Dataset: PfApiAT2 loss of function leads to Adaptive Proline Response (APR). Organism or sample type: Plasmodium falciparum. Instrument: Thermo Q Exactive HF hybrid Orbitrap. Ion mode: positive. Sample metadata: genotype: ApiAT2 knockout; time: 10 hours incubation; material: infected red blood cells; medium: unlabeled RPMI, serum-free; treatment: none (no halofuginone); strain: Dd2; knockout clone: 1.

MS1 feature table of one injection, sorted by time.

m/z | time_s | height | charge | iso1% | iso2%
184.986 | 361 | 4.6e5 | - | - | -
144.174 | 362 | 2.1e5 | - | - | -
616.175 | 362 | 1.4e6 | - | - | -
274.273 | 362 | 6.6e5 | - | - | -
186.238 | 362 | 2.2e5 | - | - | -
334.330 | 362 | 2.3e5 | - | - | -
508.303 | 362 | 4.6e5 | 1 | 27 | -
111.055 | 362 | 2.0e5 | - | - | -
130.165 | 363 | 1.0e6 | - | - | -
218.211 | 363 | 3.8e5 | - | - | -
86.096 | 363 | 2.0e5 | - | - | -
565.353 | 363 | 4.4e5 | 1 | 25 | -
353.222 | 364 | 4.6e5 | - | - | -
187.218 | 364 | 5.7e5 | - | - | -
509.290 | 364 | 3.6e5 | - | - | -
157.170 | 364 | 2.5e5 | - | - | -
204.086 | 364 | 2.3e5 | - | - | -
186.213 | 364 | 1.1e6 | - | - | -
298.310 | 364 | 1.0e6 | 1 | 22 | -
131.156 | 364 | 6.5e5 | - | - | -
328.320 | 364 | 2.5e5 | - | - | -
334.330 | 364 | 2.4e5 | - | - | -
351.349 | 364 | 2.2e5 | - | - | -
601.439 | 364 | 2.2e5 | 2 | 89 | -
364.284 | 364 | 2.0e5 | - | - | -
295.287 | 365 | 7.5e5 | 1 | 18 | 29
149.023 | 365 | 3.4e5 | - | - | -
651.144 | 365 | 2.6e5 | - | - | -
186.214 | 365 | 1.0e6 | - | - | -
137.046 | 365 | 6.3e5 | - | - | -
617.178 | 365 | 2.8e5 | - | - | -
103.956 | 365 | 2.7e5 | - | - | -
231.143 | 366 | 2.3e5 | - | - | -
182.985 | 366 | 5.7e5 | - | - | -
141.958 | 366 | 4.9e5 | - | - | -
137.046 | 367 | 1.8e6 | - | - | -
203.139 | 367 | 1.6e6 | - | - | -
152.056 | 367 | 4.6e5 | - | - | -
214.100 | 367 | 2.9e5 | - | - | -
336.192 | 367 | 2.1e5 | - | - | -
